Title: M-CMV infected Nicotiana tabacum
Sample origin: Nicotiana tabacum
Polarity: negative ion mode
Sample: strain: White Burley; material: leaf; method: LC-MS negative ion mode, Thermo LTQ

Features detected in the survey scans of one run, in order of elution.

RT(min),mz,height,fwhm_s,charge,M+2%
3.78,579.6,6.5e2,3,-,-
3.78,293.2,6.2e2,4,-,-
3.78,624.8,5.7e2,3,-,-
3.78,578.3,5.7e2,11,-,-
3.79,289.2,2.8e3,2,1,-
3.79,516.4,1.9e3,3,-,-
3.79,505.3,1.2e3,2,-,-
3.79,419.4,6.4e2,3,-,-
3.79,983.3,5.8e2,3,-,-
3.79,428.3,5.5e2,4,-,-
3.80,313.3,2.1e3,2,-,-
3.80,415.3,1.8e3,2,1,-
3.80,461.3,1.6e3,1,1,-
3.80,387.2,1.5e3,3,-,-
3.80,476.4,1.2e3,3,1,-
3.80,388.1,9.0e2,4,-,-
3.80,535.4,8.7e2,3,-,-
3.80,361.0,8.5e2,4,-,-
3.80,696.3,5.9e2,5,-,-
3.80,623.7,5.3e2,3,-,-
3.81,409.0,2.5e3,3,1,-
3.81,453.3,2.0e3,2,-,-
3.81,347.3,1.5e3,3,-,-
3.81,280.6,1.4e3,4,-,-
3.81,363.2,8.4e2,5,-,-
3.81,372.4,6.6e2,11,-,-
3.81,533.5,5.9e2,10,-,-
3.81,822.3,5.6e2,6,-,-
3.81,502.3,5.5e2,5,-,-
3.81,819.2,1.2e3,9,-,-
3.81,236.8,1.1e3,9,-,-
3.81,307.2,1.0e3,10,-,-
3.81,439.1,9.9e2,3,-,-
3.81,319.5,9.8e2,5,-,-
3.81,345.3,9.5e2,5,-,-
3.81,273.2,6.1e2,6,-,-
3.82,401.1,2.2e3,4,-,-
3.82,857.3,1.7e3,2,-,-
3.82,402.0,1.1e3,3,-,-
3.82,441.1,7.1e2,3,-,-
3.82,872.5,5.5e2,5,-,-
3.82,655.5,5.3e2,3,-,-
3.83,339.2,2.2e3,3,-,-
3.83,873.4,5.7e2,3,1,-
3.83,411.3,5.1e2,14,-,-
3.84,357.3,1.8e3,4,1,-
3.84,209.1,1.1e3,4,-,-
3.84,364.4,8.9e2,12,-,-
3.84,507.2,5.7e2,5,-,-
3.84,561.2,5.1e2,8,-,-
3.85,514.3,8.8e2,3,-,-
3.85,362.3,7.3e2,7,-,-
3.86,178.2,1.4e3,8,-,-
3.86,581.5,1.2e3,3,1,-
3.86,334.4,1.1e3,6,-,-
3.86,793.5,6.7e2,4,-,-
3.86,447.3,6.3e2,14,-,-
3.86,392.3,5.8e2,5,-,-
3.86,549.3,5.3e2,9,-,-
3.86,632.5,5.2e2,10,-,-
3.86,301.2,3.9e3,2,-,-
3.86,743.4,2.0e3,3,1,-
3.86,285.3,1.4e3,3,-,-
3.86,368.5,1.4e3,4,-,-
3.86,343.3,1.3e3,3,-,-
3.86,432.1,1.3e3,2,-,-
3.86,389.1,1.1e3,9,-,-
3.86,391.3,1.0e3,3,-,-
3.86,515.3,7.4e2,3,-,-
3.86,771.4,6.3e2,5,1,-
3.86,314.3,6.0e2,8,-,-
3.86,408.6,5.7e2,3,-,-
3.86,376.4,5.5e2,9,-,-
3.86,474.7,5.4e2,6,-,-
3.87,453.3,2.0e3,2,1,-
3.87,220.2,1.9e3,4,-,-
3.87,443.2,9.2e2,7,-,-
3.87,997.1,8.7e2,3,-,-
3.87,516.2,5.8e2,2,-,-
3.88,160.3,1.9e3,7,-,-
3.88,228.3,1.4e3,5,-,-
3.88,565.0,1.4e3,4,1,-
3.88,267.0,9.9e2,30,-,-
3.88,466.8,9.0e2,6,-,-
3.88,374.3,5.5e2,20,-,-
3.88,662.9,5.4e2,9,-,-
3.89,449.2,3.1e3,6,1,-
3.89,805.4,2.6e3,3,1,16
3.89,350.3,1.2e3,3,-,-
3.89,595.2,1.2e3,3,-,-
3.89,542.4,1.0e3,6,-,-
3.89,543.4,8.9e2,4,-,-
3.89,533.1,7.3e2,17,-,-
3.89,586.6,6.9e2,4,1,-
3.89,510.7,5.7e2,10,-,-
3.89,411.0,5.1e2,6,-,-
3.90,228.9,2.6e3,17,-,-
3.90,544.1,7.4e2,6,-,-
3.90,542.9,6.7e2,5,-,-
3.90,541.8,5.9e2,7,-,-
